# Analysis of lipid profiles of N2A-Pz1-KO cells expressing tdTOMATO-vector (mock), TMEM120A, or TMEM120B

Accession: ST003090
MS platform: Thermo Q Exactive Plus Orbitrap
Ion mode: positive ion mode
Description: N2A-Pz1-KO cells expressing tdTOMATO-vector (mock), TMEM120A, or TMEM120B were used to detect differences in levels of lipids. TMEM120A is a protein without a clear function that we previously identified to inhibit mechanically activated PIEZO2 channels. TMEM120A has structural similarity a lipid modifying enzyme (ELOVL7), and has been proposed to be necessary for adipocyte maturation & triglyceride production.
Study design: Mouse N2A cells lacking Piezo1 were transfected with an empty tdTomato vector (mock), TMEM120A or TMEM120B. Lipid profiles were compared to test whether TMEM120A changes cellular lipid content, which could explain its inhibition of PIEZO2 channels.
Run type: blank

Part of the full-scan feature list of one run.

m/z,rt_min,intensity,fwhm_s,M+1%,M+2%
837.2166,13.23,1.6e4,18,-,-
1103.3363,13.24,2.4e4,9,-,-
441.2827,13.24,1.5e4,7,-,-
314.3411,13.24,1.5e4,19,-,-
407.4241,13.24,1.4e4,11,-,-
316.2477,13.24,1.3e4,4,-,-
851.6345,13.25,1.9e4,10,-,-
567.9139,13.25,1.6e4,10,-,-
422.2893,13.25,1.4e4,18,-,-
363.2297,13.25,2.3e4,71,-,-
600.4678,13.25,1.3e4,6,-,-
835.2191,13.26,4.6e4,19,-,-
350.2170,13.26,1.3e4,6,-,-
321.1836,13.27,1.7e4,40,-,-
452.3211,13.27,1.4e4,13,-,-
380.2543,13.27,1.3e4,9,-,-
414.3572,13.28,1.4e4,8,-,-
777.2494,13.29,2.5e4,11,-,-
354.3149,13.29,1.4e4,3,-,-
663.4529,13.29,1.3e4,6,-,-
836.2164,13.30,3.4e4,19,-,-
393.3332,13.30,1.6e4,8,-,-
452.4457,13.30,1.4e4,13,-,-
351.3615,13.31,5.0e4,16,-,-
360.3618,13.31,1.3e4,8,-,-
613.5142,13.31,1.3e4,6,-,-
666.6385,13.32,2.2e4,15,-,-
517.4290,13.32,1.4e4,6,-,-
446.2379,13.32,1.3e4,6,-,-
529.4206,13.32,3.7e4,10,38,-
894.1852,13.32,2.0e4,10,-,-
566.4407,13.32,1.6e4,6,-,-
486.4875,13.32,1.3e4,7,-,-
522.5239,13.33,2.3e4,19,-,-
863.6051,13.33,1.8e4,15,-,-
309.3146,13.33,1.7e4,12,-,-
436.2395,13.33,1.4e4,10,-,-
324.2739,13.33,1.4e4,14,-,-
371.3513,13.34,3.0e4,15,-,-
599.4985,13.34,1.5e4,8,-,-
390.3698,13.35,2.5e4,11,-,-
421.4398,13.35,2.0e4,24,-,-
373.2730,13.35,1.4e4,4,-,-
338.1074,13.35,1.4e4,27,-,-
426.4492,13.36,1.7e4,21,-,-
639.5660,13.36,1.4e4,8,-,-
538.4460,13.37,2.3e4,20,-,-
895.1859,13.37,1.8e4,10,-,-
490.2641,13.38,1.5e4,5,-,-
397.4147,13.38,1.5e4,17,-,-
396.3910,13.38,1.4e4,10,-,-
521.1633,13.39,1.8e4,32,-,-
354.3150,13.39,1.7e4,10,-,-
417.2459,13.39,1.4e4,46,-,-
635.9891,13.39,1.3e4,7,-,-
446.3470,13.39,1.3e4,7,-,-
501.3543,13.40,3.3e4,11,-,-
568.5293,13.40,1.7e4,10,-,-
356.3153,13.40,1.3e4,4,-,-
450.4375,13.40,1.3e4,3,-,-
369.3914,13.41,2.7e4,9,-,-
600.2292,13.41,2.4e4,10,-,-
352.2377,13.41,2.3e4,11,-,-
658.5244,13.41,1.8e4,22,-,-
763.5529,13.41,1.8e4,20,-,-
550.5553,13.41,1.8e4,22,-,-
696.6489,13.41,1.7e4,10,-,-
404.2354,13.41,1.5e4,8,-,-
590.9479,13.41,1.4e4,11,-,-
441.2826,13.41,1.3e4,9,-,-
441.3933,13.42,4.2e4,24,-,-
331.2991,13.42,3.6e4,12,-,-
618.9794,13.42,1.3e4,5,-,-
344.3153,13.42,1.3e4,8,-,-
1175.3571,13.43,3.2e4,11,99,-
480.3756,13.43,2.3e4,10,-,-
466.4613,13.43,1.9e4,17,-,-
436.2535,13.43,1.4e4,5,-,-
658.5091,13.43,1.3e4,5,-,-
463.3751,13.44,3.9e4,22,-,-
536.5395,13.44,3.0e4,19,-,-
893.2976,13.44,1.9e4,11,63,-
452.3212,13.44,1.5e4,20,-,-
1152.3206,13.44,4.3e4,11,41,-
458.4561,13.44,1.7e4,58,-,-
449.4340,13.45,4.0e4,14,-,-
595.9455,13.45,2.5e4,7,-,-
567.9148,13.45,1.5e4,12,-,-
535.8825,13.45,1.4e4,13,-,-
600.4676,13.45,1.3e4,17,-,-
1177.3556,13.46,2.3e4,12,-,-
482.4561,13.46,1.4e4,15,-,-
509.5035,13.47,2.1e4,10,-,-
488.4666,13.47,1.6e4,17,-,-
429.4129,13.47,1.3e4,4,-,-
482.4196,13.48,4.2e4,15,-,-
1174.3565,13.48,3.2e4,11,-,-
465.3929,13.48,2.8e4,13,-,-
373.3457,13.48,1.7e4,7,-,-
439.4615,13.48,1.5e4,11,-,-
397.3672,13.48,1.3e4,6,-,-
307.2473,13.48,1.3e4,16,-,-
552.4979,13.49,1.7e4,8,-,-
506.4692,13.49,1.4e4,9,-,-
454.4250,13.49,1.4e4,9,-,-
567.9141,13.49,1.4e4,3,-,-
892.2972,13.50,2.2e4,11,-,-
444.4195,13.50,1.5e4,9,-,-
439.3184,13.50,1.3e4,11,-,-
428.4094,13.51,4.2e4,22,-,-
426.3724,13.51,4.0e4,29,-,-
578.6591,13.51,2.0e4,16,-,-
686.4982,13.51,1.9e4,16,-,-
517.4291,13.51,1.7e4,18,-,-
483.4234,13.51,1.6e4,9,-,-
391.3926,13.51,1.5e4,15,-,-
466.4249,13.52,2.5e4,12,-,-
770.5919,13.52,1.5e4,6,-,-
908.2375,13.53,4.5e4,11,85,-
640.2303,13.53,3.0e4,11,-,-
419.3641,13.53,2.2e4,14,-,-
529.8880,13.53,1.3e4,14,-,-
345.3148,13.54,2.2e4,21,-,-
477.4274,13.54,2.2e4,26,-,-
502.4823,13.54,2.0e4,18,-,-
442.3967,13.54,1.8e4,19,-,-
520.4849,13.54,1.5e4,10,-,-
709.5351,13.55,4.0e4,11,53,-
463.4480,13.55,3.3e4,17,-,-
596.4877,13.55,1.9e4,17,-,-
911.2357,13.55,1.8e4,11,-,-
453.4296,13.55,1.6e4,25,-,-
441.2826,13.55,1.6e4,13,-,-
664.0206,13.55,1.5e4,21,-,-
441.4491,13.55,1.3e4,7,-,-
719.5217,13.56,2.7e4,22,-,-
371.3303,13.56,1.8e4,30,-,-
567.9140,13.56,1.7e4,5,-,-
421.3284,13.56,1.4e4,6,-,-
365.1049,13.56,1.4e4,11,-,-
458.4926,13.57,1.7e4,14,-,-
517.2114,13.57,1.4e4,5,-,-
331.0017,13.57,1.4e4,8,-,-
414.3573,13.57,1.3e4,12,-,-
910.2359,13.57,2.9e4,11,-,-
397.4148,13.57,1.3e4,16,-,-
473.5117,13.58,1.6e4,10,-,-
472.4718,13.59,2.8e4,23,-,-
372.3254,13.59,1.5e4,15,-,-
544.5294,13.59,1.5e4,12,-,-
310.2007,13.59,1.4e4,26,-,-
478.4673,13.60,2.2e4,12,-,-
440.4457,13.61,4.5e4,25,-,-
475.4120,13.61,1.4e4,7,-,-
718.5184,13.62,4.7e4,26,-,-
472.5083,13.62,4.6e4,12,-,-
487.4909,13.62,1.4e4,13,-,-
420.4042,13.62,1.3e4,3,-,-
449.3958,13.63,2.8e4,11,-,-
456.4768,13.63,1.9e4,21,-,-
535.8825,13.63,1.5e4,27,-,-
567.9126,13.64,1.8e4,12,-,-
438.4381,13.64,1.7e4,17,-,-
475.4480,13.64,1.7e4,17,-,-
670.1501,13.64,1.4e4,6,-,-
440.4095,13.64,1.8e4,16,-,-
394.3460,13.64,1.5e4,11,-,-
486.4875,13.65,3.9e4,19,-,-
461.4322,13.65,2.0e4,35,-,-
412.3861,13.65,1.9e4,7,-,-
462.3691,13.65,1.9e4,41,-,-
421.4031,13.65,1.5e4,19,-,-
422.2893,13.65,1.4e4,15,-,-
315.2525,13.65,1.4e4,5,-,-
437.4348,13.66,4.5e4,38,-,-
410.4068,13.66,2.3e4,16,-,-
459.4163,13.66,1.5e4,16,-,-
382.4038,13.67,1.4e4,6,-,-
463.4116,13.68,2.5e4,13,-,-
967.3164,13.68,1.8e4,9,-,-
353.2469,13.68,1.8e4,9,-,-
426.2632,13.68,1.3e4,7,-,-
538.5553,13.69,5.1e4,17,45,-
411.3828,13.69,4.8e4,12,-,-
708.5106,13.69,1.9e4,10,-,-
310.2219,13.69,1.6e4,19,-,-
379.3929,13.70,5.2e4,20,-,-
491.4429,13.70,2.5e4,33,-,-
672.5400,13.70,2.3e4,31,-,-
553.5744,13.70,1.8e4,13,-,-
470.4926,13.70,1.7e4,18,-,-
694.4950,13.70,1.5e4,6,-,-
500.3213,13.70,1.3e4,4,-,-
567.9143,13.70,2.5e4,15,-,-
496.4352,13.70,1.9e4,9,-,-
966.3157,13.70,1.7e4,10,-,-
337.3460,13.70,1.4e4,20,-,-
525.5431,13.70,1.4e4,21,-,-
373.2730,13.70,1.3e4,4,-,-
530.4773,13.71,1.9e4,15,-,-
